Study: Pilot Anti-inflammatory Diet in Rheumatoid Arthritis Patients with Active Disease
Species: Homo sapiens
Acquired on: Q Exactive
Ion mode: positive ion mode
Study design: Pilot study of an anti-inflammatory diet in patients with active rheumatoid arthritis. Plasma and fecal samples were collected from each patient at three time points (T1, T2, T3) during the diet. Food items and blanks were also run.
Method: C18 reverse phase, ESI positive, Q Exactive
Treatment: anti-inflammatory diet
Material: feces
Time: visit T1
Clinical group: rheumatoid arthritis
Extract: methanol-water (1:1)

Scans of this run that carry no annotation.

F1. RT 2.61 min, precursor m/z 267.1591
[95.0497,55], [107.0859,42], [113.0601,40], [119.0858,51], [123.0808,39], [135.0805,43], [147.1169,69], [161.0961,33], [161.1325,54], [171.1169,39], [189.1275,76], [191.1069,35], [203.1431,37], [205.1222,42], [219.1380,38], [231.1383,35], [249.1476,42], [267.1581,100]

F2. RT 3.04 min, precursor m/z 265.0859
[55.0551,6], [83.0860,8], [107.0496,9], [121.0650,6], [126.0915,11], [133.0650,23], [144.0572,8], [163.0504,7], [191.0858,8], [205.0862,6], [209.0964,16], [219.0815,34], [219.1013,5], [223.0755,74], [237.0909,100], [247.0742,13], [247.0972,5], [265.0836,60]

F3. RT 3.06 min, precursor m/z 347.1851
[81.0705,26], [93.0701,39], [95.0860,67], [105.0701,31], [107.0860,36], [133.1011,39], [151.0755,97], [151.1114,31], [161.0598,78], [180.1020,86], [255.1746,54], [259.1691,34], [265.1584,25], [273.1848,27], [283.1690,94], [301.1803,95], [311.1639,44], [329.1755,100]

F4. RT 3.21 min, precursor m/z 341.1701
[80.0502,5], [86.0970,21], [112.0759,6], [126.0551,11], [126.0918,7], [132.1020,5], [138.0550,6], [140.0706,18], [154.0865,10], [164.0708,15], [166.0501,7], [166.0863,28], [182.0813,100], [192.0656,9], [210.0762,8], [217.0707,16], [295.1658,25], [297.1444,7]

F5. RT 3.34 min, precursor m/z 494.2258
[70.0658,4], [81.0341,3], [83.0860,3], [86.0972,4], [89.0603,5], [116.0710,3], [146.0579,6], [147.0656,10], [166.0865,2], [180.1015,3], [184.0736,4], [202.0840,100], [313.1532,7], [325.1525,11], [369.1421,12], [369.1825,3], [396.3295,4], [494.2267,100]

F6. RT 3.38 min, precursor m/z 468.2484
[70.0660,3], [83.0863,3], [86.0971,3], [110.0719,3], [121.0892,3], [126.0923,3], [136.0765,3], [164.0702,6], [166.0871,3], [180.1016,8], [225.1392,3], [271.1451,4], [283.1472,2], [285.1591,18], [301.1555,5], [343.1656,43], [344.1732,100], [468.2500,40]

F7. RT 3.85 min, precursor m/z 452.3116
[55.0549,4], [81.0339,3], [83.0860,3], [95.0607,3], [110.0717,6], [126.0915,6], [160.0757,12], [168.1027,3], [194.0821,2], [267.1132,4], [327.1338,5], [350.2393,3], [370.2857,3], [388.2957,3], [391.2934,5], [406.3065,52], [408.3222,3], [452.3159,100]

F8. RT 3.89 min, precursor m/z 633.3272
[70.0660,2], [73.0290,5], [80.0551,3], [87.0444,2], [89.0601,7], [102.0681,2], [133.0862,3], [148.0737,4], [180.1018,3], [190.0841,2], [255.1481,2], [297.1572,11], [299.1367,2], [315.1678,100], [341.1474,4], [633.3266,13]

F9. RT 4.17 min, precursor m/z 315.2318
[67.0549,19], [71.0864,12], [81.0342,38], [81.0704,20], [91.0548,14], [95.0496,19], [95.0861,16], [105.0702,15], [107.0497,15], [107.0858,15], [109.1016,17], [119.0857,16], [121.1016,14], [133.1011,14], [145.1022,13], [151.1117,19], [201.1287,16], [315.2304,100]

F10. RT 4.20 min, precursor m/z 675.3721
[126.0916,3], [148.0737,22], [180.1018,6], [190.0843,14], [202.0841,28], [217.2722,4], [240.0992,4], [258.1103,66], [264.9861,3], [281.1634,7], [293.1860,3], [315.1678,35], [327.1646,5], [367.1655,5], [383.1947,100], [400.9260,4], [492.2452,9], [617.3303,10]

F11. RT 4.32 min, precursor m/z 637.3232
[148.0735,4], [180.1021,27], [220.0404,9], [315.1682,24], [317.1516,2], [327.1363,2], [345.1451,100]

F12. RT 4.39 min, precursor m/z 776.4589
[180.1020,100], [192.1031,3], [299.1750,6], [303.1709,3], [305.1857,8], [359.1965,22], [484.2801,25]

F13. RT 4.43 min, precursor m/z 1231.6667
[80.9138,4], [95.0492,4], [154.1842,4], [208.8812,5], [224.0592,9], [283.7628,4], [291.1444,4], [331.1329,13], [334.1501,4], [347.1060,4], [349.1437,100], [367.1533,31], [385.1433,14], [456.2180,6], [510.2269,10], [730.3852,6], [734.2947,5], [1209.3618,5]

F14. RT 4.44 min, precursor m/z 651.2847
[63.9898,5], [90.8716,6], [128.0223,5], [180.1023,35], [252.0327,6], [281.0630,6], [297.7073,7], [302.2610,7], [347.1045,23], [359.1046,26], [365.1159,100], [417.1969,7], [472.1886,14], [601.1281,7], [651.2759,17]

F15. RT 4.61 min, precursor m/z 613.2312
[145.1018,10], [180.1031,5], [254.7385,5], [309.2590,20], [355.2643,15], [373.2745,15], [400.1360,6], [423.1144,16], [424.1190,8], [435.1464,17], [456.1095,5], [462.1321,100], [462.1925,7], [478.2010,34], [481.1535,7], [570.1770,45], [571.1868,6], [613.2332,86]

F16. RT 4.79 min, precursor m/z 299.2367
[57.0706,17], [67.0550,15], [71.0862,13], [81.0341,30], [81.0706,23], [93.0704,12], [95.0496,12], [95.0860,28], [109.1016,16], [119.0859,12], [121.1014,17], [133.1015,11], [135.1170,13], [147.1168,12], [185.1328,15], [217.1951,15], [281.2261,30], [299.2332,100]

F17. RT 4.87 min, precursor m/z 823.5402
[81.9141,6], [86.0971,10], [113.9838,7], [118.8424,6], [181.0188,6], [258.8203,7], [281.8732,6], [311.2212,8], [357.3423,6], [413.2362,36], [431.2483,79], [449.2576,100], [467.2693,11], [539.3768,6], [541.6143,7]

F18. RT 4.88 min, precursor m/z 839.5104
[54.9021,3], [85.8755,4], [87.8851,3], [128.0430,4], [169.1263,4], [180.1017,6], [252.2565,4], [357.2796,5], [409.1854,19], [410.1983,5], [411.1983,100], [427.1915,18], [429.2088,83], [446.2041,7], [447.2134,12], [465.2181,6]

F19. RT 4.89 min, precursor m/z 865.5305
[70.0659,3], [80.9485,100], [82.9455,10], [98.9040,3], [121.1204,2], [135.1367,2], [150.0651,2], [290.1960,2], [435.2489,5], [437.2645,23], [473.2392,51], [473.3223,17], [651.1812,3], [748.3972,4]

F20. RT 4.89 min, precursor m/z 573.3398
[83.0860,6], [121.8478,3], [125.8632,3], [126.0918,4], [136.1120,4], [146.0577,17], [148.0732,19], [202.0840,100], [217.7932,4], [292.1496,6], [302.2763,3], [308.1456,5], [315.1677,72], [327.1676,30], [364.6721,4], [438.2112,7], [464.1842,4], [573.3435,16]

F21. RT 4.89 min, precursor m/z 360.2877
[81.0705,12], [82.0738,11], [95.0861,12], [96.0894,10], [107.0854,9], [109.1017,14], [110.1049,11], [121.1013,9], [134.1045,9], [135.1169,9], [136.1205,15], [150.1360,10], [162.1360,12], [176.1509,9], [216.1834,11], [222.1565,9], [249.1752,9], [360.2884,100]

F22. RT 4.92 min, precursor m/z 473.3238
[80.9485,100], [82.9458,5], [137.0460,7], [165.0912,2], [437.2641,17], [473.3254,89]

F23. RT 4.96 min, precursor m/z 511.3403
[59.0498,14], [61.0293,5], [101.0603,9], [109.1010,5], [139.0750,6], [143.0705,10], [151.0746,6], [167.0712,7], [204.7699,6], [429.2067,11], [511.3412,100]

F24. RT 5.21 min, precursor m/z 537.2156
[70.9700,3], [74.0121,3], [89.0601,3], [154.8244,3], [175.1056,3], [183.1207,3], [191.0576,3], [395.2115,4], [402.1111,41], [407.1194,14], [418.1788,8], [422.1322,3], [452.8186,3], [494.1616,100], [495.1680,13], [537.2171,82]

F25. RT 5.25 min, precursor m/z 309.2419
[55.0551,18], [67.0550,77], [69.0706,19], [79.0549,33], [81.0705,95], [83.0862,15], [91.0549,13], [93.0704,52], [95.0861,100], [107.0860,33], [109.1016,40], [119.0859,9], [121.1015,29], [123.1169,10], [135.1170,30], [149.1327,16], [249.2215,10], [309.2402,87]

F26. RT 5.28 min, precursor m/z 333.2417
[67.0552,14], [71.0863,27], [79.0551,10], [81.0342,31], [81.0706,21], [93.0706,12], [95.0501,10], [95.0865,15], [99.0810,30], [109.1020,12], [119.0860,11], [121.0657,13], [131.0859,9], [133.1019,10], [145.1019,14], [219.1395,10], [315.2329,12], [333.2401,100]

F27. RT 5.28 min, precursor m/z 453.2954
[95.0860,19], [101.0602,12], [107.0861,16], [119.0861,10], [121.1014,16], [128.0324,15], [135.1174,12], [139.0751,10], [143.0705,12], [159.1174,15], [175.1487,12], [189.1637,16], [201.1639,23], [203.1790,11], [213.1638,13], [366.2607,12], [407.3315,19], [453.2919,100]

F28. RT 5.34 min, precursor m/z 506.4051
[104.1075,100], [132.1023,14], [220.1244,5], [373.0678,5], [506.4056,59]

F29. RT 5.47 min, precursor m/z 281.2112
[55.0550,40], [67.0550,59], [69.0707,58], [81.0705,92], [83.0498,81], [83.0862,43], [93.0705,50], [95.0861,100], [107.0860,43], [109.1015,80], [119.0859,39], [121.1013,44], [133.1013,64], [135.1170,36], [147.1169,40], [165.1640,55], [263.2006,40], [281.2094,54]

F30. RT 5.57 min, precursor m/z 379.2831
[67.0549,29], [69.0707,9], [81.0341,14], [81.0705,39], [83.0866,8], [93.0706,16], [95.0860,46], [107.0862,10], [109.1015,22], [119.0863,12], [121.1013,9], [123.1172,17], [131.0860,8], [133.1014,11], [147.1170,9], [301.2535,15], [319.2598,8], [379.2820,100]

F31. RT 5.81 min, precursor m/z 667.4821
[79.9267,3], [98.9762,3], [138.9301,3], [298.2759,3], [321.2101,52], [339.2208,100], [345.2370,18], [357.2311,56], [375.2418,5], [667.4781,11]

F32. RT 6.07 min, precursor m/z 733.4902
[131.0007,8], [163.9580,6], [167.0375,7], [171.0317,7], [181.0526,10], [187.0260,11], [195.0690,10], [199.0258,7], [203.0218,18], [209.0842,8], [227.0220,8], [241.0380,22], [245.0329,11], [255.0532,16], [297.1003,12], [353.1624,6], [395.2088,100], [694.6106,7]

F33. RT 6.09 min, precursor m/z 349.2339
[54.9955,4], [91.9238,6], [102.0898,6], [125.0211,11], [179.1432,8], [228.0194,5], [349.2355,100]

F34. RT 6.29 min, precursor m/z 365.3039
[55.0550,10], [67.0550,49], [69.0706,24], [79.0549,23], [81.0705,67], [83.0862,22], [91.0547,10], [93.0704,33], [95.0860,68], [97.1017,15], [107.0860,22], [109.1016,39], [121.1014,43], [123.1171,15], [133.1014,10], [135.1169,29], [149.1325,12], [365.3027,100]

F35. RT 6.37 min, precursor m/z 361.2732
[67.0551,35], [81.0705,49], [85.0291,49], [93.0704,32], [95.0861,39], [121.1015,75], [133.1009,40], [135.1170,77], [145.1015,25], [147.1168,30], [149.1327,23], [157.1014,24], [171.1169,34], [219.2110,93], [245.2264,75], [283.2421,100], [301.2527,41], [361.2722,59]

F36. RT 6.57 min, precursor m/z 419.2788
[61.0125,3], [64.0089,4], [86.0580,4], [121.9391,4], [125.0216,14], [359.2581,10], [377.2656,9], [378.2700,49], [408.9059,5], [419.2764,100]

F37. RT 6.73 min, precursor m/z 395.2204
[116.9726,23], [116.9847,14], [145.0154,16], [158.9954,25], [170.9952,12], [173.0109,35], [174.9903,50], [177.0061,29], [181.0528,15], [185.0113,13], [187.0267,14], [189.0058,59], [191.0217,15], [195.0678,11], [203.0227,16], [313.1674,42], [331.1780,100], [349.1885,48]

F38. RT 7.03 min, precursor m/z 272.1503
[168.0000,7], [230.1407,45], [231.1239,13], [272.1505,100]

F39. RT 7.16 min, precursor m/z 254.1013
[58.9821,15], [67.0774,16], [128.1163,21], [195.0129,100], [254.0999,85]

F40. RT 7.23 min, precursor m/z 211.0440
[56.0530,3], [65.9145,3], [82.0269,3], [115.9990,3], [119.9575,31], [137.9678,10], [150.0664,7], [151.0115,13], [151.0699,9], [152.0068,100], [168.0771,19], [169.0806,19], [211.0438,4]

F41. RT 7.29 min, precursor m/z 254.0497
[70.8775,14], [70.9059,15], [147.1678,16], [152.0066,33], [172.0864,23], [189.8779,17], [195.0125,100]

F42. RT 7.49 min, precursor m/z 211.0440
[115.1061,4], [119.9574,9], [150.0665,14], [151.0114,18], [152.0067,100], [168.0766,34], [169.0805,33], [211.0422,5]

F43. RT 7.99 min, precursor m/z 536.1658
[73.0476,12], [86.9444,4], [91.0578,18], [91.9180,4], [149.0452,18], [167.0557,36], [223.0643,5], [239.0950,9], [281.0513,16], [294.7867,4], [299.0615,100], [344.9761,22], [359.0264,8], [415.0350,10]

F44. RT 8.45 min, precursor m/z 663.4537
[57.0708,24], [59.0496,3], [279.7087,4], [327.0782,33], [383.1402,49], [389.0861,5], [439.2034,69], [495.2664,100], [551.3301,39], [607.3878,15], [636.7690,5]

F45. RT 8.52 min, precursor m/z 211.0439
[151.0116,13], [152.0068,100], [168.0778,8], [170.0302,23], [195.9612,8]

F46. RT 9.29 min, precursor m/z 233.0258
[54.9197,4], [87.9775,58], [104.0087,100], [105.0041,13], [147.0143,26], [148.0870,10], [150.0666,17], [161.1050,7]

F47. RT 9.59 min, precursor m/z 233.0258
[83.0609,5], [87.9776,45], [104.0087,100], [105.0040,6], [147.0140,23], [150.0661,8], [229.1723,5]

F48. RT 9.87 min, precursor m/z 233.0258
[69.0800,6], [83.0610,10], [87.9776,58], [104.0087,100], [105.0039,13], [125.0869,4], [147.0144,31], [150.0665,17], [151.0710,7], [227.1202,5]
